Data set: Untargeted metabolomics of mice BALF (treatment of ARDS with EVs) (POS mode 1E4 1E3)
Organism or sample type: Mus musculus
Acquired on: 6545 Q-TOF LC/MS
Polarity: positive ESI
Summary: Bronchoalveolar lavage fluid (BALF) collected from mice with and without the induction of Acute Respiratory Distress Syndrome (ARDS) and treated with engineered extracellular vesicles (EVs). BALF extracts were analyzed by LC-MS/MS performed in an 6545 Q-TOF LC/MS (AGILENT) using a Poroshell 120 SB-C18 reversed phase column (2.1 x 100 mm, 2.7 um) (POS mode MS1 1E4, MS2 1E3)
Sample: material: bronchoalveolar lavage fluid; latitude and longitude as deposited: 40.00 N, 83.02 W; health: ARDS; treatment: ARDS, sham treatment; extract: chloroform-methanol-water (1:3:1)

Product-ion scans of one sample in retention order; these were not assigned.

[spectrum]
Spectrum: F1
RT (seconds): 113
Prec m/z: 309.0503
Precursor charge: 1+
|ProductMz|I(rel)|
|---|---|
|100.9919|28|
|128.9857|61|
|135.0020|24|
|146.9950|6|
|164.9816|10|
|173.0127|100|
|174.9921|7|
|201.0053|5|
|210.9865|5|
|219.0164|22|

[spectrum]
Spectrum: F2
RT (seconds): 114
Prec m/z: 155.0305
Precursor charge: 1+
|ProductMz|I(rel)|
|---|---|
|55.0177|30|
|56.9647|26|
|64.9967|71|
|66.9843|16|
|74.0002|14|
|79.0004|11|
|87.0110|11|
|100.9914|77|
|110.9752|100|
|128.9869|83|

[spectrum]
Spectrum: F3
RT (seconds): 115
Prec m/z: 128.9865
|ProductMz|I(rel)|
|---|---|
|56.9648|2|
|84.0781|17|
|100.9356|12|
|100.9916|69|
|128.9867|100|

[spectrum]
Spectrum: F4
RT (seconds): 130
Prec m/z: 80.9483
|ProductMz|I(rel)|
|---|---|
|65.9949|1|
|68.9814|1|
|80.9481|100|

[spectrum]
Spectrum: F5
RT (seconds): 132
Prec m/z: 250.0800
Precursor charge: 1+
|ProductMz|I(rel)|
|---|---|
|68.9829|9|
|80.9501|30|
|96.9234|15|
|134.0331|100|
|135.0028|17|
|173.9009|8|
|178.0429|13|
|204.9053|27|
|214.9338|13|
|232.9394|14|

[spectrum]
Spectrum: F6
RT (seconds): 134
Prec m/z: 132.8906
|ProductMz|I(rel)|
|---|---|
|68.9823|14|
|74.0769|8|
|84.9597|13|
|88.9129|9|
|88.9675|48|
|100.9332|20|
|101.0089|100|
|114.9871|42|
|118.9204|8|
|119.0209|10|

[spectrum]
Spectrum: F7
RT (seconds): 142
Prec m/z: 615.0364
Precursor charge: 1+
|ProductMz|I(rel)|
|---|---|
|186.9926|51|
|213.0083|18|
|230.9818|89|
|237.0076|21|
|317.0217|18|
|319.0020|27|
|361.0068|20|
|386.9909|29|
|405.0007|100|
|423.0092|37|

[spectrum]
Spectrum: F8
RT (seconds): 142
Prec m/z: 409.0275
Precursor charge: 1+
|ProductMz|I(rel)|
|---|---|
|213.0380|36|
|215.0159|63|
|216.0166|25|
|216.9923|27|
|217.0212|100|
|229.0292|84|
|257.0234|61|
|275.0359|78|
|283.0038|25|
|301.0145|51|

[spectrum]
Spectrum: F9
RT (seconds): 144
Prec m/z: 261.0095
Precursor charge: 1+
|ProductMz|I(rel)|
|---|---|
|82.9790|20|
|83.0346|57|
|101.0082|40|
|109.0137|46|
|115.9952|38|
|125.0104|39|
|127.0238|52|
|153.0046|100|
|154.9811|24|
|199.0089|36|

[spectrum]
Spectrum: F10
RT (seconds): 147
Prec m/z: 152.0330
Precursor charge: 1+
|ProductMz|I(rel)|
|---|---|
|59.0730|31|
|96.0190|100|
|118.9216|98|

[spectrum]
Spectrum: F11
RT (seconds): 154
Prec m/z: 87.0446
|ProductMz|I(rel)|
|---|---|
|58.9523|5|
|68.9829|38|
|87.0440|100|

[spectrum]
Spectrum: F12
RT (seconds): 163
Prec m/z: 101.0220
|ProductMz|I(rel)|
|---|---|
|55.0181|11|
|57.0159|1|
|68.9827|6|
|72.9368|1|
|73.0294|12|
|101.0239|100|

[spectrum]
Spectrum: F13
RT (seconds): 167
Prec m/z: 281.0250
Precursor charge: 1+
|ProductMz|I(rel)|
|---|---|
|62.9806|9|
|101.0228|11|
|144.9877|7|
|150.0593|7|
|162.9561|7|
|162.9976|100|
|224.9506|7|
|230.9541|7|
|244.8679|9|
|245.0012|10|

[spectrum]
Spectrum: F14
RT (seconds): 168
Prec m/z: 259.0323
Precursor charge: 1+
|ProductMz|I(rel)|
|---|---|
|129.0485|29|
|140.9206|51|
|140.9539|41|
|141.0071|75|
|160.9724|38|
|194.9640|100|
|195.0140|61|
|212.8463|32|
|223.0083|48|
|241.0189|44|

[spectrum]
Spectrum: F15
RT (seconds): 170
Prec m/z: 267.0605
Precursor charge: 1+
|ProductMz|I(rel)|
|---|---|
|78.9845|44|
|84.9626|54|
|97.9901|54|
|124.9908|39|
|135.0182|93|
|136.9279|55|
|169.0331|100|
|186.9456|27|
|210.9777|27|
|220.8845|42|

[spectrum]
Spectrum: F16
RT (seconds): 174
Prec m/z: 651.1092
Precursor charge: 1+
|ProductMz|I(rel)|
|---|---|
|294.0345|14|
|312.0536|11|
|344.0235|18|
|346.0358|14|
|445.9617|17|
|462.8884|12|
|522.0680|16|
|576.0705|21|
|578.3788|10|
|651.1056|100|

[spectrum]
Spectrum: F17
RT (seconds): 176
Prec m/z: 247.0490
|ProductMz|I(rel)|
|---|---|
|86.0953|15|
|132.1017|100|
|203.0236|12|
|209.9255|13|
|210.8529|14|
|210.9939|13|
|214.8315|8|
|214.9675|12|
|228.8409|12|
|228.9984|7|

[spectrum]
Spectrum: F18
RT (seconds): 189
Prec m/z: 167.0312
|ProductMz|I(rel)|
|---|---|
|83.0090|4|
|120.9540|4|
|130.9842|15|
|134.8869|17|
|134.9595|7|
|135.0065|5|
|135.0245|4|
|136.9848|3|
|149.0213|24|
|167.0316|100|

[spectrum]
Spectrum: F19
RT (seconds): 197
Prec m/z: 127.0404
|ProductMz|I(rel)|
|---|---|
|70.9802|6|
|76.9975|5|
|84.9592|1|
|95.0072|9|
|98.9352|4|
|108.9540|10|
|108.9888|4|
|109.0246|36|
|127.0364|100|

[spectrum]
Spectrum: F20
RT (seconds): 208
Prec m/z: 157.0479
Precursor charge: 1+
|ProductMz|I(rel)|
|---|---|
|56.9645|68|
|74.9311|39|
|86.9494|36|
|90.9950|29|
|92.8961|49|
|92.9758|38|
|93.9723|49|
|108.9596|100|
|129.0759|32|
|130.9537|50|

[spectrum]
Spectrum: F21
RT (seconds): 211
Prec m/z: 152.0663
|ProductMz|I(rel)|
|---|---|
|79.0564|6|
|106.0660|7|
|120.0441|4|
|134.0645|5|
|134.0936|2|
|134.8871|4|
|152.0701|100|

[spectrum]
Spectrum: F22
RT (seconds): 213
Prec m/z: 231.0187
|ProductMz|I(rel)|
|---|---|
|152.9317|8|
|172.9753|7|
|185.0140|13|
|194.9001|5|
|198.9066|19|
|198.9401|23|
|212.9110|10|
|213.0099|5|
|222.0311|13|
|231.0184|100|

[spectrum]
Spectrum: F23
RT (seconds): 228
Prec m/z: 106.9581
|ProductMz|I(rel)|
|---|---|
|59.0056|8|
|74.9316|100|
|74.9654|9|
|75.0015|15|
|77.0182|26|
|87.9454|8|
|88.9523|27|
|89.0178|33|
|97.9574|16|
|106.9571|44|

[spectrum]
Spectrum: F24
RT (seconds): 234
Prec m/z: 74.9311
|ProductMz|I(rel)|
|---|---|
|56.9655|3|
|58.9693|1|
|74.9312|100|

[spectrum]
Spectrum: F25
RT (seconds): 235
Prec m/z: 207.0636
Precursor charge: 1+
|ProductMz|I(rel)|
|---|---|
|57.0317|50|
|68.9981|48|
|72.0808|53|
|84.9601|71|
|98.9730|81|
|100.9903|100|
|132.8822|60|
|152.9735|43|
|154.9733|84|
|196.9449|65|

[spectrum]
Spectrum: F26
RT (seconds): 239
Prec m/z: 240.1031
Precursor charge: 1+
|ProductMz|I(rel)|
|---|---|
|55.0656|3|
|84.9588|6|
|120.9813|4|
|143.0357|9|
|144.0446|10|
|144.1762|2|
|157.0151|10|
|160.9009|11|
|177.8974|11|
|240.1025|100|

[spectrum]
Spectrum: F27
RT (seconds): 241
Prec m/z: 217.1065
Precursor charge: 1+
|ProductMz|I(rel)|
|---|---|
|61.0361|13|
|72.0807|12|
|84.9597|16|
|109.0118|10|
|120.9728|21|
|154.9076|10|
|185.9128|11|
|198.9305|8|
|200.1461|12|
|217.1048|100|

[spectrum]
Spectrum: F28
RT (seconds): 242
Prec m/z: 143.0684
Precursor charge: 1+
|ProductMz|I(rel)|
|---|---|
|72.9598|49|
|74.9322|100|
|83.0102|12|
|84.9625|11|
|89.0167|15|
|92.9694|30|
|100.0315|20|
|110.9794|36|
|124.8704|16|
|136.9302|36|

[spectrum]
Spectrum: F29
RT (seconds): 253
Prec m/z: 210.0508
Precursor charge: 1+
|ProductMz|I(rel)|
|---|---|
|80.9486|31|
|84.9600|100|
|120.0810|32|
|133.9101|24|
|147.8646|24|
|174.8719|23|
|181.0109|21|
|191.9056|39|
|191.9932|38|
|210.0491|72|

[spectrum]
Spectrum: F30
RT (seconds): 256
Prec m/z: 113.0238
|ProductMz|I(rel)|
|---|---|
|68.9813|5|
|72.9934|5|
|75.0034|4|
|76.9291|4|
|84.9602|22|
|85.0275|63|
|94.9365|9|
|94.9488|5|
|108.9557|4|
|113.0231|100|

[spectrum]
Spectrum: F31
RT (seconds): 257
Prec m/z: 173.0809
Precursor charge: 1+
|ProductMz|I(rel)|
|---|---|
|68.9840|9|
|71.0486|11|
|85.0283|100|
|95.9650|11|
|118.9224|11|
|122.9494|10|
|124.9643|14|
|136.9334|22|
|140.9541|10|
|154.9712|26|

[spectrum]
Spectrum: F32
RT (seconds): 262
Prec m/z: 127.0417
|ProductMz|I(rel)|
|---|---|
|70.9793|23|
|84.9601|15|
|95.0090|88|
|108.9555|34|
|108.9879|10|
|109.0244|100|
|110.9467|41|
|117.9233|17|
|118.9206|12|
|118.9738|11|

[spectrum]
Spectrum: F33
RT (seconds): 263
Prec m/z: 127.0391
|ProductMz|I(rel)|
|---|---|
|64.9973|3|
|74.9283|6|
|84.9572|4|
|95.0079|14|
|98.9451|4|
|108.9561|8|
|109.0242|36|
|116.9312|3|
|124.9093|4|
|127.0359|100|

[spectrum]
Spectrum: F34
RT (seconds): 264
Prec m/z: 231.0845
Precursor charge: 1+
|ProductMz|I(rel)|
|---|---|
|85.0276|71|
|140.9833|26|
|152.9073|43|
|166.8988|37|
|166.9553|100|
|170.9630|30|
|184.9220|32|
|186.0942|43|
|212.9742|42|
|214.1746|27|

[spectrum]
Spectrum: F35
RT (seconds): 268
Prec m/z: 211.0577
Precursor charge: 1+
|ProductMz|I(rel)|
|---|---|
|80.9476|40|
|84.9615|100|
|123.9111|16|
|126.9689|11|
|148.9620|29|
|149.1085|15|
|164.9618|12|
|174.8787|41|
|178.9843|17|
|192.9343|31|

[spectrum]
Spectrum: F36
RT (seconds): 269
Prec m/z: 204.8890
|ProductMz|I(rel)|
|---|---|
|114.9264|12|
|154.9718|10|
|158.9908|11|
|159.0209|11|
|172.9858|55|
|186.9218|9|
|186.9507|17|
|186.9706|11|
|187.0012|100|
|204.8902|35|

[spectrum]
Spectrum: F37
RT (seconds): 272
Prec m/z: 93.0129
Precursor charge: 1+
|ProductMz|I(rel)|
|---|---|
|60.9516|41|
|60.9876|72|
|62.9882|10|
|62.9981|5|
|74.9312|11|
|75.0025|100|
|81.0012|4|
|84.9598|12|
|93.0129|9|

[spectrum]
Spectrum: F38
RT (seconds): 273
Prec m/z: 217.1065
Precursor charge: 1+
|ProductMz|I(rel)|
|---|---|
|91.0554|14|
|116.0683|16|
|124.9720|14|
|136.9830|14|
|140.0717|12|
|156.8880|10|
|166.9967|12|
|182.9108|21|
|184.9558|11|
|217.1047|100|

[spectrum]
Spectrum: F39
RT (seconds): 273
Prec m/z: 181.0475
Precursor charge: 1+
|ProductMz|I(rel)|
|---|---|
|55.9342|6|
|84.9599|100|
|116.9317|21|
|116.9760|11|
|121.0047|11|
|134.9419|27|
|134.9569|12|
|144.9249|7|
|150.9637|6|
|162.9394|9|

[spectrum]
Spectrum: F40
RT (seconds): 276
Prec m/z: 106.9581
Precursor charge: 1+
|ProductMz|I(rel)|
|---|---|
|57.0313|7|
|59.0072|69|
|70.9783|5|
|74.9313|64|
|75.0023|100|
|77.0183|31|
|78.9851|6|
|88.9536|16|
|89.0183|33|
|97.9566|5|

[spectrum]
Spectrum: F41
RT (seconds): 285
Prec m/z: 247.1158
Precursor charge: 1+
|ProductMz|I(rel)|
|---|---|
|84.9582|27|
|99.0268|16|
|110.9738|20|
|136.9294|31|
|140.9830|15|
|182.9689|22|
|182.9964|24|
|210.9996|29|
|215.0902|100|
|247.1151|57|

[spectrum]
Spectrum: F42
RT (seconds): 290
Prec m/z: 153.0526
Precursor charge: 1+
|ProductMz|I(rel)|
|---|---|
|82.0290|20|
|88.9517|100|
|92.9502|24|
|93.0123|19|
|102.9451|27|
|104.9591|27|
|105.0120|24|
|120.9520|49|
|121.0021|22|
|122.9680|53|

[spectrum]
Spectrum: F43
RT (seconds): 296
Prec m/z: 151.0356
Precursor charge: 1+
|ProductMz|I(rel)|
|---|---|
|58.9627|8|
|83.0071|6|
|84.9594|15|
|88.9689|18|
|88.9999|21|
|103.0154|100|
|119.0069|26|
|120.9919|5|
|133.0239|26|
|136.0860|11|

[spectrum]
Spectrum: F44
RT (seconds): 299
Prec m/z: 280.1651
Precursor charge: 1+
|ProductMz|I(rel)|
|---|---|
|166.0200|7|
|209.8842|5|
|212.9480|14|
|216.9413|13|
|230.9561|13|
|239.8584|6|
|244.8681|6|
|252.8825|8|
|261.9263|6|
|280.1640|100|

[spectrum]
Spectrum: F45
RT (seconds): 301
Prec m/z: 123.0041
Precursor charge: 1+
|ProductMz|I(rel)|
|---|---|
|56.9678|9|
|58.9539|100|
|64.9982|11|
|67.9839|9|
|75.0018|33|
|76.9978|16|
|90.9042|27|
|90.9798|83|
|95.0071|32|
|118.9203|9|

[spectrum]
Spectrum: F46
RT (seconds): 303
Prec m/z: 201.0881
|ProductMz|I(rel)|
|---|---|
|136.9316|22|
|147.9863|4|
|158.9948|5|
|168.9576|64|
|168.9925|8|
|173.0088|4|
|182.9369|18|
|182.9754|9|
|193.9402|7|
|201.0906|100|

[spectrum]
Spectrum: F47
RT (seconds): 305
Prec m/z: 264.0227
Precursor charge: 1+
|ProductMz|I(rel)|
|---|---|
|70.0651|35|
|114.0913|45|
|124.0407|24|
|168.0319|100|
|174.9021|36|
|176.9091|47|
|196.9152|37|
|227.9574|27|
|231.9972|70|
|246.2068|59|

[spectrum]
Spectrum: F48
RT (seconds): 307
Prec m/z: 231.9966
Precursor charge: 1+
|ProductMz|I(rel)|
|---|---|
|72.9393|30|
|74.9316|45|
|83.0099|54|
|84.9582|39|
|122.0260|41|
|145.0165|62|
|168.0340|100|
|172.0113|28|
|181.9729|60|
|187.1237|33|

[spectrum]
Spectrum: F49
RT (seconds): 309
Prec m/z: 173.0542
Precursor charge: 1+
|ProductMz|I(rel)|
|---|---|
|56.9651|75|
|94.9629|16|
|96.9973|21|
|106.9525|18|
|112.9925|61|
|118.9196|21|
|124.9652|100|
|136.9314|57|
|140.9556|25|
|154.9745|41|

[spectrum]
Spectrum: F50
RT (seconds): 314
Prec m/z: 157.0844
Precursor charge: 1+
|ProductMz|I(rel)|
|---|---|
|157.0820|100|

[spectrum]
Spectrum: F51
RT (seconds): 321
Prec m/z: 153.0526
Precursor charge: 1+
|ProductMz|I(rel)|
|---|---|
|60.9874|39|
|84.9600|65|
|88.9540|69|
|102.9637|13|
|104.9557|100|
|105.0206|56|
|109.0485|37|
|122.9691|63|
|136.9343|23|
|153.0510|51|

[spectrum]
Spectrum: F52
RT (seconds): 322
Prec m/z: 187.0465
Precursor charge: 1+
|ProductMz|I(rel)|
|---|---|
|68.9814|76|
|86.9925|25|
|112.9710|11|
|118.9188|14|
|122.9555|12|
|125.0271|9|
|136.9315|100|
|138.9807|48|
|154.9730|9|
|168.9879|15|

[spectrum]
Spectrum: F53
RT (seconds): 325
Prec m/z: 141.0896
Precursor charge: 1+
|ProductMz|I(rel)|
|---|---|
|55.0565|19|
|76.9289|100|
|78.9664|21|
|78.9853|21|
|79.0152|18|
|95.0075|26|
|108.9781|12|
|109.0218|32|
|122.9436|20|
|123.0456|20|

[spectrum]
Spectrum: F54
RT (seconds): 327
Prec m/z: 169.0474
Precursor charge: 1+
|ProductMz|I(rel)|
|---|---|
|88.9985|54|
|95.0062|18|
|96.9953|19|
|103.0141|41|
|118.9238|53|
|119.0080|57|
|125.0274|40|
|136.9311|100|
|136.9567|29|
|151.0270|19|

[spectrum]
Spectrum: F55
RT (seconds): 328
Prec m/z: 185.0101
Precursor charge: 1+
|ProductMz|I(rel)|
|---|---|
|56.9630|44|
|58.0630|25|
|106.9729|23|
|120.9520|22|
|120.9956|29|
|122.9684|30|
|123.0124|67|
|136.9841|46|
|152.9821|53|
|167.0015|100|

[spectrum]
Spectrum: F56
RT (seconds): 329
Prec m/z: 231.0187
|ProductMz|I(rel)|
|---|---|
|123.0140|6|
|185.0129|81|
|194.8611|6|
|198.8824|6|
|198.9367|11|
|198.9619|8|
|198.9879|21|
|212.9725|18|
|212.9965|13|
|231.0182|100|

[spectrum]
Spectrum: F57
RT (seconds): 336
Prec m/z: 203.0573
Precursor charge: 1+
|ProductMz|I(rel)|
|---|---|
|68.9967|15|
|84.9597|16|
|111.0079|52|
|113.0476|13|
|115.0045|10|
|122.9691|14|
|136.9853|9|
|139.0029|100|
|152.9797|56|
|166.9977|19|

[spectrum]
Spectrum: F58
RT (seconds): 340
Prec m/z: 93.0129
|ProductMz|I(rel)|
|---|---|
|56.9687|2|
|60.9495|2|
|60.9608|1|
|62.9901|5|
|74.9306|3|
|75.0023|19|
|75.0334|1|
|84.0016|7|
|84.9623|3|
|93.0123|100|

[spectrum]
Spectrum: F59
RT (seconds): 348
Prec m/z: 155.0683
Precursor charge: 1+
|ProductMz|I(rel)|
|---|---|
|67.9743|19|
|76.9947|45|
|84.9612|26|
|85.9438|17|
|92.9930|41|
|95.0078|100|
|106.9536|21|
|118.9224|45|
|123.0051|80|
|140.9577|27|

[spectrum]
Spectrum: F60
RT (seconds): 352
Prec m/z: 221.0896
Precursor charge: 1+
|ProductMz|I(rel)|
|---|---|
|68.9984|16|
|84.9597|30|
|134.9440|15|
|139.0051|29|
|160.9182|15|
|170.9431|13|
|179.9379|18|
|188.8783|11|
|202.9119|16|
|221.0909|100|

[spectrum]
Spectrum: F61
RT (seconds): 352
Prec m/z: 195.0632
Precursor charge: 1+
|ProductMz|I(rel)|
|---|---|
|73.0463|6|
|80.9480|9|
|84.9601|100|
|130.9483|10|
|134.0949|8|
|142.9450|9|
|147.0204|17|
|148.9559|5|
|162.9451|9|
|164.9420|6|

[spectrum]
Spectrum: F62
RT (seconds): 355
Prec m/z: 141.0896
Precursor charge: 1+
|ProductMz|I(rel)|
|---|---|
|56.9633|30|
|70.9807|12|
|76.9279|47|
|77.0761|7|
|83.1030|8|
|95.0095|100|
|95.0358|5|
|96.9240|25|
|108.9762|55|

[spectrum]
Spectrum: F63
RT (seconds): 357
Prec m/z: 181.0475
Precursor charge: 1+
|ProductMz|I(rel)|
|---|---|
|73.0427|7|
|84.9597|100|
|88.9536|16|
|116.9311|20|
|120.9512|7|
|121.0014|7|
|133.0065|11|
|134.9435|13|
|150.9674|7|
|163.0148|7|

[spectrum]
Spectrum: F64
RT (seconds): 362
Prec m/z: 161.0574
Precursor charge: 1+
|ProductMz|I(rel)|
|---|---|
|68.9821|100|
|84.9595|19|
|85.0121|12|
|85.0254|32|
|86.9928|23|
|104.9913|22|
|109.0218|20|
|130.0049|16|
|130.8900|12|
|149.0153|17|

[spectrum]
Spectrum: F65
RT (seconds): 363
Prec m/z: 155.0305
|ProductMz|I(rel)|
|---|---|
|76.9975|6|
|84.9587|6|
|90.9029|6|
|95.0063|10|
|122.9300|31|
|123.0038|100|
|135.9404|5|
|136.9310|35|
|139.0134|5|
|155.0299|78|

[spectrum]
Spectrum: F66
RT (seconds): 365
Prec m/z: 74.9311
|ProductMz|I(rel)|
|---|---|
|56.9653|2|
|74.9304|100|

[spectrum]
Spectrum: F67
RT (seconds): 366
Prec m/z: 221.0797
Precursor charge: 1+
|ProductMz|I(rel)|
|---|---|
|73.0280|77|
|84.9597|100|
|136.9305|48|
|139.0025|38|
|147.9173|45|
|152.9753|53|
|174.8799|52|
|188.9103|45|
|203.0632|30|
|221.0774|57|

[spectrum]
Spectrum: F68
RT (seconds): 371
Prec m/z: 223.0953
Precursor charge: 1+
|ProductMz|I(rel)|
|---|---|
|128.9479|31|
|152.9824|20|
|160.9171|22|
|172.9348|100|
|172.9577|30|
|186.9615|17|
|190.9448|52|
|204.8763|34|
|204.9795|49|
|223.0944|34|

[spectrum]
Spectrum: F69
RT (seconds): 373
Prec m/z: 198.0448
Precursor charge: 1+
|ProductMz|I(rel)|
|---|---|
|84.9606|100|
|145.9072|9|
|150.0250|7|
|152.0385|45|
|152.9010|5|
|198.0435|34|

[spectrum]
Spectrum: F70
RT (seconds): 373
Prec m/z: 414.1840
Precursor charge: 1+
|ProductMz|I(rel)|
|---|---|
|188.0162|33|
|265.1228|27|
|301.1001|100|
|342.9114|6|

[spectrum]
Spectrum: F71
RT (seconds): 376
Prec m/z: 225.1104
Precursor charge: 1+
|ProductMz|I(rel)|
|---|---|
|96.0778|29|
|145.9269|29|
|154.9061|29|
|173.8794|49|
|178.9086|36|
|188.9335|32|
|192.9417|59|
|206.9398|25|
|207.0997|25|
|225.1090|100|

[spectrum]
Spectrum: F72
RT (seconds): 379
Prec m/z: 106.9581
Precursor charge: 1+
|ProductMz|I(rel)|
|---|---|
|50.0007|5|
|59.0068|64|
|60.9848|5|
|69.9515|5|
|74.9300|100|
|75.0021|85|
|77.0186|12|
|89.0172|29|
|90.9950|15|
|103.0093|5|

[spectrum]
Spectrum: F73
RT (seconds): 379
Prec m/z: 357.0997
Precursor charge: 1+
|ProductMz|I(rel)|
|---|---|
|145.0173|4|
|189.0430|3|
|233.0701|15|
|277.0958|24|
|321.1231|100|

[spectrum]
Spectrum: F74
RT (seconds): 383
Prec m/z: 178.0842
|ProductMz|I(rel)|
|---|---|
|91.0521|7|
|124.9715|9|
|129.9815|9|
|131.9063|6|
|144.9787|8|
|145.9428|2|
|146.0426|6|
|159.9821|5|
|160.0239|6|
|178.0861|100|

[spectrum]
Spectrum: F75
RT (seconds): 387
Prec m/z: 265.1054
|ProductMz|I(rel)|
|---|---|
|214.9197|17|
|214.9857|3|
|223.9136|9|
|228.9628|3|
|232.9092|5|
|232.9663|5|
|232.9875|3|
|233.0730|3|
|246.9136|10|
|265.1057|100|

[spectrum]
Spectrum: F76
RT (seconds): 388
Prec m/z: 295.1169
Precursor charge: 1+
|ProductMz|I(rel)|
|---|---|
|111.0043|20|
|136.0746|24|
|162.0411|76|
|173.1304|13|
|207.1002|31|
|224.9152|12|
|230.9574|12|
|244.9738|13|
|249.9036|20|
|295.1180|100|

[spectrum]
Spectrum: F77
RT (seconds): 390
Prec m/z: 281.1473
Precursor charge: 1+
|ProductMz|I(rel)|
|---|---|
|72.0796|4|
|155.0399|6|
|198.9325|13|
|212.9465|15|
|216.9406|19|
|230.9548|19|
|244.9720|5|
|248.9099|7|
|253.1471|4|
|281.1492|100|

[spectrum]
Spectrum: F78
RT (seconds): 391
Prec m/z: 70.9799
|ProductMz|I(rel)|
|---|---|
|70.9813|11|
|71.0496|100|
|71.2327|2|

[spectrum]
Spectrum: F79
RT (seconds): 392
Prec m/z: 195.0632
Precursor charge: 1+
|ProductMz|I(rel)|
|---|---|
|84.9595|100|
|116.9886|10|
|118.9474|4|
|128.9650|4|
|132.1628|4|
|133.0068|9|
|142.9483|8|
|147.0229|8|
|148.9584|20|
|195.0625|18|

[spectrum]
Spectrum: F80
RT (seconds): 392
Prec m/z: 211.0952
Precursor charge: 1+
|ProductMz|I(rel)|
|---|---|
|68.9845|100|
|80.9492|80|
|84.9598|95|
|88.9154|62|
|123.9078|50|
|161.0193|54|
|167.0378|54|
|192.9933|56|
|193.0250|65|
|211.0954|83|

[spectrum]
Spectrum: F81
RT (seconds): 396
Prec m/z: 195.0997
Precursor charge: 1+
|ProductMz|I(rel)|
|---|---|
|74.9291|25|
|84.9590|100|
|116.9314|15|
|116.9840|17|
|130.9579|13|
|148.9607|16|
|176.9534|12|
|177.0312|28|
|192.9037|11|
|195.0983|36|

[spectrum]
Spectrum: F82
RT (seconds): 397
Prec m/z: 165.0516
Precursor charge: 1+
|ProductMz|I(rel)|
|---|---|
|56.9430|31|
|84.9604|41|
|86.9534|17|
|88.9687|46|
|100.9334|65|
|102.9700|15|
|103.0152|100|
|117.0301|23|
|132.9026|25|
|133.0240|16|

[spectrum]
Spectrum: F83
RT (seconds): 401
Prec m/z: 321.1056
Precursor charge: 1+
|ProductMz|I(rel)|
|---|---|
|69.0720|24|
|127.0353|17|
|142.0588|19|
|210.8571|22|
|270.9081|25|
|274.8916|21|
|274.9055|21|
|275.9047|20|
|284.8773|34|
|321.1049|100|

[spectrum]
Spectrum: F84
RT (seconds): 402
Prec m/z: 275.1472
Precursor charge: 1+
|ProductMz|I(rel)|
|---|---|
|56.9666|15|
|112.9927|19|
|115.0074|21|
|153.0226|9|
|187.0312|6|
|224.9157|6|
|224.9379|12|
|229.0770|15|
|238.8766|7|
|275.1478|100|

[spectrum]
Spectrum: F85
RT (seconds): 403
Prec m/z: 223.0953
|ProductMz|I(rel)|
|---|---|
|162.9858|3|
|176.9868|6|
|190.9453|11|
|190.9832|7|
|197.9036|6|
|203.9019|10|
|204.8913|3|
|204.9471|3|
|204.9838|7|
|223.0942|100|

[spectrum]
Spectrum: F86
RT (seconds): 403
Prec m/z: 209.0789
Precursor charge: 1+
|ProductMz|I(rel)|
|---|---|
|58.0653|74|
|68.9826|85|
|82.9456|84|
|84.9609|100|
|132.9733|63|
|156.9525|100|
|158.9774|73|
|190.9658|94|
|200.1184|86|
|209.0811|62|

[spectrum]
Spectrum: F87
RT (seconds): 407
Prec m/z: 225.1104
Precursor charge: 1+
|ProductMz|I(rel)|
|---|---|
|84.9599|88|
|126.9686|23|
|138.9840|25|
|160.9366|55|
|177.9255|12|
|192.9411|32|
|196.9185|18|
|197.8832|31|
|207.0637|12|
|225.1097|100|

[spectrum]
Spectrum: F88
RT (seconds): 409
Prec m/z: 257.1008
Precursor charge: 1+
|ProductMz|I(rel)|
|---|---|
|74.9318|34|
|84.9592|100|
|149.0227|47|
|153.0223|41|
|177.0361|34|
|180.9227|32|
|208.8646|43|
|224.9187|47|
|226.9405|28|
|257.0998|68|

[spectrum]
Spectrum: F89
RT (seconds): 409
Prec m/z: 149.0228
|ProductMz|I(rel)|
|---|---|
|84.9599|33|
|116.9864|100|
|121.0079|7|
|149.0228|24|

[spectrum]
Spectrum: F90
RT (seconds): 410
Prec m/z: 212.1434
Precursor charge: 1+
|ProductMz|I(rel)|
|---|---|
|74.9294|8|
|84.9599|10|
|138.8782|6|
|159.9238|12|
|168.8878|9|
|179.9242|9|
|180.0990|40|
|194.1170|9|
|197.1193|8|
|212.1445|100|

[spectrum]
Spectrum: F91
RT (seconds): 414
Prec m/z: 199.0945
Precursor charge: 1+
|ProductMz|I(rel)|
|---|---|
|84.9612|97|
|111.0416|21|
|120.9535|100|
|122.9709|28|
|138.9653|41|
|146.9271|25|
|149.0233|22|
|150.9993|26|
|166.9402|29|
|166.9589|81|

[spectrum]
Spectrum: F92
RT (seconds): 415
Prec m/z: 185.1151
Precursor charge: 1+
|ProductMz|I(rel)|
|---|---|
|74.9307|20|
|85.0667|22|
|120.9579|26|
|121.0026|20|
|122.9705|61|
|135.0183|22|
|136.9852|100|
|139.0046|13|
|152.9774|36|
|166.9597|13|

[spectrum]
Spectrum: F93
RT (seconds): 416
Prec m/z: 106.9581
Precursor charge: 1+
|ProductMz|I(rel)|
|---|---|
|58.9530|11|
|58.9690|12|
|59.0079|55|
|74.9306|88|
|75.0022|100|
|77.0180|28|
|84.9603|8|
|88.9595|10|
|89.0202|29|
|105.0144|6|

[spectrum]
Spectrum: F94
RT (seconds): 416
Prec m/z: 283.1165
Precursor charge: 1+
|ProductMz|I(rel)|
|---|---|
|84.9602|100|
|89.0212|28|
|189.0419|21|
|194.8825|26|
|199.8818|20|
|204.9807|29|
|209.0785|35|
|218.9595|24|
|238.8684|25|
|264.9235|34|

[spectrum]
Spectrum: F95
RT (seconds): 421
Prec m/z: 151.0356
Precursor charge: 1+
|ProductMz|I(rel)|
|---|---|
|73.0005|8|
|84.9597|15|
|86.9647|8|
|88.9984|32|
|103.0148|100|
|109.0129|18|
|122.9453|10|
|132.8992|8|
|133.0247|26|
|151.0327|21|

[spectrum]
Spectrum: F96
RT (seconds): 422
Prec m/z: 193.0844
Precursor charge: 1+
|ProductMz|I(rel)|
|---|---|
|84.9575|100|
|100.9906|45|
|104.9967|69|
|109.1029|30|
|114.0103|71|
|124.9053|91|
|132.9662|82|
|132.9862|35|
|145.0291|24|
|161.0189|89|

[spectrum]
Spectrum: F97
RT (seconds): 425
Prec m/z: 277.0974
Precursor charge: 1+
|ProductMz|I(rel)|
|---|---|
|56.9657|33|
|115.0084|70|
|173.0482|85|
|174.9573|17|
|198.9078|17|
|199.0640|18|
|208.9887|14|
|212.8314|23|
|226.9040|27|
|231.0915|100|

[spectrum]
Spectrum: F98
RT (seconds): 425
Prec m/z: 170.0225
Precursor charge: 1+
|ProductMz|I(rel)|
|---|---|
|57.0679|79|
|74.9328|51|
|84.9616|54|
|110.1009|52|
|120.0077|100|
|121.0009|57|
|124.0143|53|
|133.0253|58|
|152.0131|79|
|152.9828|51|

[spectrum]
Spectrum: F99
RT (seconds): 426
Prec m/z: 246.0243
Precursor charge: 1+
|ProductMz|I(rel)|
|---|---|
|61.0114|28|
|100.1110|79|
|169.0250|100|
|179.9955|88|
|181.9718|29|
|188.9975|57|
|197.9367|50|
|210.1473|84|
|227.1725|24|
|234.8470|26|

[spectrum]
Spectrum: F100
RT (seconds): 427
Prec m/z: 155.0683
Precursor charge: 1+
|ProductMz|I(rel)|
|---|---|
|62.9843|29|
|76.9979|31|
|84.9596|33|
|90.9043|44|
|90.9806|32|
|92.9913|33|
|95.0098|100|
|106.9510|19|
|118.9176|38|
|123.0028|31|
